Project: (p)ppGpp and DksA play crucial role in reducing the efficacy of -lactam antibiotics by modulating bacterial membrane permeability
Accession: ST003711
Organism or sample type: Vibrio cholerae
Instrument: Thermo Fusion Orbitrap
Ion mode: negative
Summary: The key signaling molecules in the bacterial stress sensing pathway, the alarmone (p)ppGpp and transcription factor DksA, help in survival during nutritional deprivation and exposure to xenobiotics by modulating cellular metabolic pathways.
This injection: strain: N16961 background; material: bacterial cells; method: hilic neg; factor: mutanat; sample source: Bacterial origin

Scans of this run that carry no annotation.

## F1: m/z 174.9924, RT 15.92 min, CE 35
M (15-50%): 54.9714,58.0089,66.0867,111.8696
S (above 50% of base peak): 59.0135

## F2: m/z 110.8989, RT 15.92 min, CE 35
S (above 50% of base peak): 59.0344,66.9969,69.8799,70.0465,70.0487

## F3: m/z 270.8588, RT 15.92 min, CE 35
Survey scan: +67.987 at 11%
S (above 50% of base peak): 52.0510,53.9330,55.0536,68.0107,149.9999

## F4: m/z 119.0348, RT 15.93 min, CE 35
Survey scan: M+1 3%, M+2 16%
S (above 50% of base peak): 59.0135

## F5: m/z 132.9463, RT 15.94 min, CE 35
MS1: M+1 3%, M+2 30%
W (below 15%): 69.2805,94.9285
M (15-50%): 54.1516,60.1513,61.6322,65.7970,66.2159,78.0399,78.5709,82.6377,104.1574,119.4863,127.8046
S (above 50% of base peak): 59.0135

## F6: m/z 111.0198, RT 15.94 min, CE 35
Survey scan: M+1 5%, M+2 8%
S (above 50% of base peak): 52.6925,57.0055,68.8842,69.7371,75.4112,84.3376,93.5447,111.0196

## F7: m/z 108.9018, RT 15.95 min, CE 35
S (above 50% of base peak): 56.0484,56.1971,63.8798,66.7153,86.0774,89.1757,90.5486,94.2249,96.7562,97.4526

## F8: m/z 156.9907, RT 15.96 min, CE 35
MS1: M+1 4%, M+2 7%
S (above 50% of base peak): 59.0135

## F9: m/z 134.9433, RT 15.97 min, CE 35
M (15-50%): 65.7125,95.4065,100.1769,102.3129,102.4818
S (above 50% of base peak): 59.0134

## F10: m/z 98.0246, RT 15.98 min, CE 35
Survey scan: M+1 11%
S (above 50% of base peak): 51.9728,54.3540,58.0449,69.5997,94.8575

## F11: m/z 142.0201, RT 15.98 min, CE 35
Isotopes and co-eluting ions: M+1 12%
W (below 15%): 53.9718,58.5224,60.4435,77.4788,85.3988,86.6596,87.4603,91.1647,93.7512,93.8047,102.5644,131.2158
M (15-50%): 60.0167
S (above 50% of base peak): 59.0135

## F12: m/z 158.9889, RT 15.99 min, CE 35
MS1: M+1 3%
W (below 15%): 61.0176,71.9324,126.0537
S (above 50% of base peak): 59.0135

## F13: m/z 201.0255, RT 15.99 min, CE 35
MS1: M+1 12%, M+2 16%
W (below 15%): 84.1627,84.4298,91.2992,92.0475,98.5112,103.4881,131.7917,175.0925
S (above 50% of base peak): 59.0135

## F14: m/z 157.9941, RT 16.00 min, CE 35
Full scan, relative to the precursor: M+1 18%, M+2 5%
W (below 15%): 57.9453,57.9990,71.0489,85.9740,90.9989,110.1375,117.0440,138.1205,148.9852
M (15-50%): 60.0168
S (above 50% of base peak): 59.0135

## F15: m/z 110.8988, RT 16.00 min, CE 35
S (above 50% of base peak): 53.3255,69.2803,86.4918,104.5438

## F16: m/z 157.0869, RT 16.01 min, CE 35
S (above 50% of base peak): 59.0135

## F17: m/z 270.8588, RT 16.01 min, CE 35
S (above 50% of base peak): 57.9237,59.0134,118.8724,169.0677,193.0344

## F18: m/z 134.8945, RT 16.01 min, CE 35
M (15-50%): 76.1853,88.5098,95.4789,96.8123
S (above 50% of base peak): 59.0135,134.8941

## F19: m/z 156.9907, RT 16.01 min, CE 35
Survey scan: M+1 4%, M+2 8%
S (above 50% of base peak): 59.0135

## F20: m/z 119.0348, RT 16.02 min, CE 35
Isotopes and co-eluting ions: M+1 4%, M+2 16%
S (above 50% of base peak): 59.0135

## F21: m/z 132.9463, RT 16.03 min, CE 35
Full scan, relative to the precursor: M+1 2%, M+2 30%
M (15-50%): 59.0803,75.9157,83.9732,99.9388,123.8908
S (above 50% of base peak): 59.0135

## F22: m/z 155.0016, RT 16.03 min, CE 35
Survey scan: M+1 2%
W (below 15%): 76.9696
S (above 50% of base peak): 59.0135

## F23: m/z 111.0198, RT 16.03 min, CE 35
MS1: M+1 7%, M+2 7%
S (above 50% of base peak): 60.0857,63.9657,65.0472,111.0193

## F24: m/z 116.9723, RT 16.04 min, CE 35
M (15-50%): 52.0547,75.0081
S (above 50% of base peak): 59.0133,73.0290

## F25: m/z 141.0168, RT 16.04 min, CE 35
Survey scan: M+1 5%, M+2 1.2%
W (below 15%): 78.9184
S (above 50% of base peak): 59.0135

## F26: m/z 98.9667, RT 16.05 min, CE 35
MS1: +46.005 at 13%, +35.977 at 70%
M (15-50%): 51.5261,63.2716,64.3997,71.5634,72.0080,83.4892
S (above 50% of base peak): 59.0134,60.9926

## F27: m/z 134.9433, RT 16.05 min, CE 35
S (above 50% of base peak): 59.0133,68.1578,122.7257

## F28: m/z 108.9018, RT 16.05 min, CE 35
S (above 50% of base peak): 50.9878,56.3420,57.6670,62.6753,70.1880,74.4416,79.6355,83.0737,90.4233,104.6241

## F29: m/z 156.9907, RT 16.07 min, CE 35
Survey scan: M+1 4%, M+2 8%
S (above 50% of base peak): 59.0135

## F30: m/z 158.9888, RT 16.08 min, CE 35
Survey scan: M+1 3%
W (below 15%): 60.0167,61.0176,71.1051,98.9776
S (above 50% of base peak): 59.0135

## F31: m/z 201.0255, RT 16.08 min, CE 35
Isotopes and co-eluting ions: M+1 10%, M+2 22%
W (below 15%): 93.0634,96.0417,173.8511
S (above 50% of base peak): 59.0136

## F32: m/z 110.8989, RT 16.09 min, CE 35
S (above 50% of base peak): 51.2855,62.1591,64.6403,64.9465,71.9763

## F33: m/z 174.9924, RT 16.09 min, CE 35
M (15-50%): 73.0526,78.8841,80.0825
S (above 50% of base peak): 59.0135

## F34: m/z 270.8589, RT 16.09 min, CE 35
S (above 50% of base peak): 57.9060,59.0134,66.8985,241.2122,246.1754

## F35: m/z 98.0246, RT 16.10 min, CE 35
S (above 50% of base peak): 55.7125,59.1011,63.3532,69.9708,76.1799,84.3728,88.4472,91.1138

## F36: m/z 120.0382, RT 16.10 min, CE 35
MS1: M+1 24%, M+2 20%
W (below 15%): 60.0168
S (above 50% of base peak): 59.0135

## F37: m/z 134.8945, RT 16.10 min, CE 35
M (15-50%): 84.8760,97.0595,110.8756
S (above 50% of base peak): 59.0134,134.8942

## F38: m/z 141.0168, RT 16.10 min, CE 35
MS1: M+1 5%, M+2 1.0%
W (below 15%): 78.9185
S (above 50% of base peak): 59.0135

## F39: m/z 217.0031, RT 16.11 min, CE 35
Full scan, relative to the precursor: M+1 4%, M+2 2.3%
W (below 15%): 88.9583,121.8333,217.0027
M (15-50%): 174.9921
S (above 50% of base peak): 59.0135

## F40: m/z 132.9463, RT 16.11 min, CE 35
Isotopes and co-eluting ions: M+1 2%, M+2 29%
W (below 15%): 52.0276,71.0339
M (15-50%): 76.0763
S (above 50% of base peak): 59.0135

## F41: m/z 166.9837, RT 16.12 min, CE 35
M (15-50%): 50.0225,120.9411
S (above 50% of base peak): 138.9518,148.9732,166.9832

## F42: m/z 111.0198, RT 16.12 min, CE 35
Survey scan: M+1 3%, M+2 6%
M (15-50%): 55.5944,79.8679,90.4330,99.2253,108.1596
S (above 50% of base peak): 111.0195

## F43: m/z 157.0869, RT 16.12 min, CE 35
S (above 50% of base peak): 59.0135

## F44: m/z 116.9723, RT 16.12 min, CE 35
M (15-50%): 51.3230,58.4928,92.1875,95.2654,100.7378,111.6771
S (above 50% of base peak): 59.0134,73.0290

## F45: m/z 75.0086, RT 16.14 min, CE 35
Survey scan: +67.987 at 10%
M (15-50%): 51.3138,52.7081,55.0755,56.8822,57.1243,60.2565,65.4932,68.6026
S (above 50% of base peak): 75.0083

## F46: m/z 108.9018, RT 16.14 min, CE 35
S (above 50% of base peak): 50.3695,55.3949,57.6093,58.5428,64.1290,70.7280,101.5430

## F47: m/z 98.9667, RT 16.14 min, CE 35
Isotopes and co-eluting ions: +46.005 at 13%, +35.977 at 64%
M (15-50%): 50.6547,60.2926,62.5173,66.5650,84.6382
S (above 50% of base peak): 59.0134,60.9926

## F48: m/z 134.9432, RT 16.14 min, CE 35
S (above 50% of base peak): 59.0134,83.0973,99.9252

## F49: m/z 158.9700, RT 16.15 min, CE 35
W (below 15%): 60.0167,61.0176
S (above 50% of base peak): 59.0135

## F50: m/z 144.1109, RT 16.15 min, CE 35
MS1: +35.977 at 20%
S (above 50% of base peak): 61.9879,62.4710,66.4985,67.0046,72.2279,79.3922,81.7066,116.4600,120.8481

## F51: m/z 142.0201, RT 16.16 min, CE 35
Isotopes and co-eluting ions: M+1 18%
W (below 15%): 50.3701,58.3422,61.6780,69.4253,71.2435,79.1299,118.1042,120.3135,122.2608
M (15-50%): 60.0167
S (above 50% of base peak): 59.0135

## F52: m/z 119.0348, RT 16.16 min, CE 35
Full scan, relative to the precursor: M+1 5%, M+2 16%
S (above 50% of base peak): 59.0135

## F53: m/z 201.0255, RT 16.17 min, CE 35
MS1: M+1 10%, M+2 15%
W (below 15%): 55.4234,78.8447,107.8204,117.8759,146.2450,169.1435
M (15-50%): 173.5443
S (above 50% of base peak): 59.0135

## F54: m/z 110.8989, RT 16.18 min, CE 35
S (above 50% of base peak): 61.9338,63.9703,91.1040

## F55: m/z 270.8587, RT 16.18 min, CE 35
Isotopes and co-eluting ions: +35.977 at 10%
S (above 50% of base peak): 59.0134,60.5948,61.6055,67.1503,87.4094,87.9779,99.2682,101.4253,108.0584,123.2987,140.3470,172.2727,172.7786

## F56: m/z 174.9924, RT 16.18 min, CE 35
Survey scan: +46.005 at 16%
M (15-50%): 57.6222,58.5592,58.6686,66.3846,78.9281,80.4261,80.6067,145.6904,172.3707
S (above 50% of base peak): 59.0135

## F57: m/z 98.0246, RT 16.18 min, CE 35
S (above 50% of base peak): 52.6055,55.6194,58.0189,64.5046,67.6356,75.9207,98.0242

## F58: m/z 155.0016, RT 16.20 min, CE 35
W (below 15%): 76.9695
S (above 50% of base peak): 59.0135

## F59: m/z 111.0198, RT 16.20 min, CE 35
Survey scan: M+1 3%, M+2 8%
S (above 50% of base peak): 52.8854,53.9316,59.6168,60.1761,60.5014,60.6080,64.2869,72.5329,75.8842,77.5824,111.0197

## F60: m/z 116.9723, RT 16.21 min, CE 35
M (15-50%): 55.6242,61.6588,66.4752,82.4229,106.9807,110.4758
S (above 50% of base peak): 59.0134,73.0289

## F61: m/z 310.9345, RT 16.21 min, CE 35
M (15-50%): 58.9318,67.8983,84.0531,185.1250
S (above 50% of base peak): 59.0134

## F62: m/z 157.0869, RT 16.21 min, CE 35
S (above 50% of base peak): 59.0135

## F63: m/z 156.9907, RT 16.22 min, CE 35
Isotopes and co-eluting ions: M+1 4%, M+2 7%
S (above 50% of base peak): 59.0135
